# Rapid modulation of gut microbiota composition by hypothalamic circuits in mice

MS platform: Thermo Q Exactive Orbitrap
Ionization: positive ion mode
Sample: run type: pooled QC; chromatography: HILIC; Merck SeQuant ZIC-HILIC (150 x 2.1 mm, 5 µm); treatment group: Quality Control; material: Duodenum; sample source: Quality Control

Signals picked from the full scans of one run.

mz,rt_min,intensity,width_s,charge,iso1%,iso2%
388.254,1.64,3.9e5,16,1,19,-
385.244,1.64,3.3e5,13,-,-,-
302.171,1.64,2.6e5,13,-,-,-
373.106,1.64,1.5e5,10,-,-,-
229.154,1.64,6.8e4,23,-,-,-
357.111,1.70,8.9e5,13,1,12,-
121.040,1.70,6.4e5,10,-,-,-
404.227,1.70,4.2e5,10,-,-,-
427.291,1.70,2.6e5,13,-,-,-
187.108,1.70,2.0e5,16,-,-,-
202.107,1.70,1.5e5,16,-,-,-
256.102,1.70,1.3e5,10,-,-,-
236.143,1.70,6.0e4,16,-,-,-
228.123,1.70,2.6e4,16,-,-,-
198.112,1.75,3.4e5,13,-,-,-
227.175,1.75,2.0e5,16,-,-,-
373.222,1.75,9.8e4,13,-,-,-
182.081,1.75,6.4e4,76,-,-,-
328.186,1.75,5.5e4,29,-,-,-
406.295,1.75,2.8e4,23,-,-,-
477.309,1.75,2.6e4,39,-,-,-
533.325,1.80,8.9e5,36,-,-,-
261.144,1.80,6.2e5,10,-,-,-
346.197,1.80,5.4e5,13,-,-,-
376.153,1.80,5.2e5,10,-,-,-
432.280,1.80,3.5e5,20,1,17,-
484.363,1.80,2.5e5,16,1,29,-
290.117,1.80,1.5e5,13,-,-,-
348.158,1.80,1.1e5,20,-,-,-
290.142,1.80,5.5e4,16,-,-,-
415.255,1.80,5.4e4,46,-,-,-
287.160,1.80,3.6e4,52,-,-,-
86.071,1.80,3.2e4,33,-,-,-
94.062,1.80,2.7e4,62,-,-,-
177.066,1.86,1.0e6,10,-,-,-
184.097,1.86,1.0e6,13,1,9,-
481.327,1.86,8.2e5,13,-,-,-
373.208,1.86,5.5e5,10,-,-,-
83.058,1.86,3.2e5,39,-,-,-
154.050,1.86,3.0e5,13,-,-,-
178.089,1.86,1.9e5,10,-,-,-
208.112,1.86,1.6e5,10,-,-,-
188.104,1.86,8.5e4,13,-,-,-
272.131,1.86,6.8e4,16,-,-,-
127.050,1.86,6.5e4,16,-,-,-
446.238,1.86,3.4e4,13,-,-,-
162.112,1.86,3.0e4,23,-,-,-
170.092,1.86,2.9e4,138,-,-,-
110.054,1.86,2.7e4,72,-,-,-
159.113,1.86,2.6e4,23,-,-,-
190.090,1.91,5.5e5,13,-,-,-
104.107,1.91,5.0e5,13,-,-,-
330.202,1.91,3.7e5,13,-,-,-
130.061,1.91,3.1e5,13,-,-,-
277.121,1.91,3.0e5,20,1,16,-
403.201,1.91,2.8e5,10,-,-,-
194.097,1.91,2.2e5,13,-,-,-
176.037,1.91,2.1e5,13,-,-,-
218.121,1.91,1.1e5,10,-,-,-
501.335,1.91,1.1e5,13,-,-,-
436.254,1.91,1.1e5,13,-,-,-
154.062,1.91,1.1e5,20,-,-,-
316.186,1.91,1.0e5,16,-,-,-
148.043,1.91,8.0e4,20,-,-,-
138.055,1.91,6.1e4,10,-,-,-
199.108,1.91,5.8e4,56,-,-,-
444.222,1.91,5.7e4,13,-,-,-
188.092,1.91,3.6e4,30,-,-,-
180.138,1.91,3.3e4,39,-,-,-
181.097,1.91,3.2e4,36,-,-,-
208.064,1.97,4.8e5,13,-,-,-
300.191,1.97,3.8e5,13,-,-,-
314.207,1.97,2.3e5,13,-,-,-
212.071,1.97,2.1e5,20,-,-,-
476.306,1.97,1.5e5,30,-,-,-
286.176,1.97,1.3e5,13,-,-,-
259.165,1.97,1.0e5,23,-,-,-
195.174,1.97,9.5e4,17,-,-,-
166.123,1.97,9.4e4,20,-,-,-
177.164,1.97,8.9e4,20,-,-,-
96.044,1.97,7.1e4,16,-,-,-
206.117,1.97,4.6e4,20,-,-,-
269.149,1.97,3.9e4,16,-,-,-
515.286,1.97,3.6e4,16,-,-,-
242.150,1.97,3.2e4,39,-,-,-
844.687,2.02,7.0e5,10,1,50,23
429.270,2.02,6.4e5,13,-,-,-
123.085,2.02,4.1e5,23,1,9,-
188.074,2.02,2.5e5,13,-,-,-
417.234,2.02,2.2e5,17,-,-,-
172.097,2.02,1.1e5,23,-,-,-
173.128,2.02,1.1e5,20,-,-,-
168.102,2.02,9.6e4,20,-,-,-
344.217,2.02,9.5e4,13,-,-,-
213.123,2.02,9.5e4,33,-,-,-
155.118,2.02,9.0e4,53,-,-,-
148.112,2.02,6.0e4,23,-,-,-
229.118,2.02,5.1e4,23,-,-,-
880.590,2.02,2.5e4,39,-,-,-
61.029,2.02,2.4e4,23,-,-,-
180.088,2.02,2.1e4,23,-,-,-
249.090,2.08,9.6e5,13,-,-,-
298.096,2.08,7.3e5,10,-,-,-
497.358,2.08,4.0e5,13,-,-,-
425.239,2.08,3.1e5,13,-,-,-
190.107,2.08,2.2e5,13,-,-,-
480.331,2.08,2.0e5,13,-,-,-
334.143,2.08,1.8e5,17,-,-,-
472.222,2.08,1.6e5,26,-,-,-
818.671,2.08,1.5e5,17,1,49,-
332.163,2.08,1.0e5,17,-,-,-
192.081,2.08,9.8e4,13,-,-,-
185.128,2.08,9.4e4,17,-,-,-
483.343,2.08,8.5e4,13,-,-,-
170.081,2.08,8.1e4,17,-,-,-
342.202,2.08,7.6e4,17,-,-,-
399.224,2.08,7.0e4,13,-,-,-
164.037,2.08,6.8e4,17,-,-,-
832.686,2.08,5.8e4,13,-,-,-
141.004,2.08,4.4e4,13,-,-,-
224.128,2.08,3.5e4,52,-,-,-
534.259,2.13,5.4e5,13,-,-,-
669.414,2.13,3.0e5,13,1,41,-
444.245,2.13,2.9e5,13,-,-,-
183.113,2.13,1.9e5,13,-,-,-
164.074,2.13,1.4e5,10,-,-,-
790.640,2.13,1.2e5,17,-,-,-
466.316,2.13,7.6e4,17,-,-,-
540.426,2.13,6.3e4,17,-,-,-
139.112,2.19,4.1e5,17,-,-,-
291.100,2.19,4.0e5,13,-,-,-
884.543,2.19,2.6e5,17,1,60,-
762.609,2.19,1.7e5,13,-,-,-
389.185,2.19,1.0e5,13,-,-,-
650.389,2.19,9.8e4,36,-,-,-
406.295,2.19,2.3e4,36,-,-,-
126.128,2.19,2.2e4,33,-,-,-
214.144,2.19,2.1e4,49,-,-,-
90.055,2.24,9.6e5,13,-,-,-
274.139,2.24,7.8e5,13,-,-,-
474.238,2.24,4.5e5,13,-,-,-
176.074,2.24,3.7e5,17,1,11,-
597.306,2.24,1.4e5,17,1,29,-
246.097,2.24,6.2e4,20,-,-,-
116.071,2.30,1.2e6,20,-,-,-
108.068,2.30,5.5e5,23,-,-,-
456.281,2.30,5.5e5,13,-,-,-
141.102,2.30,2.1e5,17,-,-,-
250.093,2.30,2.0e5,17,-,-,-
180.081,2.30,2.0e5,13,-,-,-
332.181,2.30,1.9e5,17,-,-,-
286.176,2.30,1.5e5,13,-,-,-
81.048,2.30,1.2e5,16,-,-,-
226.118,2.30,1.1e5,39,-,-,-
329.153,2.30,8.9e4,13,-,-,-
264.108,2.30,6.2e4,13,-,-,-
148.097,2.30,4.9e4,69,-,-,-
433.283,2.30,3.3e4,59,-,-,-
240.144,2.30,2.4e4,53,-,-,-
171.138,2.30,2.4e4,52,-,-,-
90.094,2.30,2.3e4,26,-,-,-
160.133,2.30,2.2e4,29,-,-,-
152.118,2.30,2.2e4,26,-,-,-
231.134,2.35,1.2e6,13,1,11,-
836.543,2.35,3.7e5,13,1,49,-
217.118,2.35,3.7e5,13,-,-,-
413.275,2.35,1.9e5,13,-,-,-
496.312,2.35,1.1e5,13,-,-,-
282.119,2.35,7.4e4,16,-,-,-
385.273,2.35,2.9e4,20,-,-,-
248.114,2.41,2.0e5,13,-,-,-
142.123,2.41,1.4e5,26,-,-,-
162.076,2.41,1.4e5,10,-,-,-
357.213,2.41,1.2e5,23,-,-,-
83.081,2.41,1.1e5,36,-,-,-
234.079,2.41,1.1e5,13,-,-,-
427.255,2.41,1.0e5,16,-,-,-
392.191,2.41,6.5e4,16,-,-,-
448.253,2.41,6.3e4,23,-,-,-
156.138,2.41,6.0e4,36,-,-,-
812.543,2.41,5.1e4,13,-,-,-
366.176,2.41,4.1e4,13,-,-,-
429.234,2.41,3.3e4,23,-,-,-
242.138,2.41,2.9e4,26,-,-,-
359.192,2.46,2.5e5,13,-,-,-
210.149,2.46,2.2e5,23,-,-,-
180.088,2.46,1.9e5,13,-,-,-
399.260,2.46,1.9e5,16,-,-,-
480.278,2.46,1.1e5,23,1,36,-
161.092,2.46,1.1e5,16,-,-,-
258.145,2.46,7.5e4,16,-,-,-
557.361,2.46,6.4e4,13,-,-,-
564.358,2.46,4.5e4,53,-,-,-
486.292,2.46,3.2e4,16,-,-,-
256.129,2.52,2.1e5,16,-,-,-
185.092,2.52,7.4e4,16,-,-,-
388.153,2.52,5.9e4,13,-,-,-
482.330,2.52,5.7e4,20,-,-,-
362.138,2.52,5.7e4,20,-,-,-
573.356,2.52,5.0e4,13,-,-,-
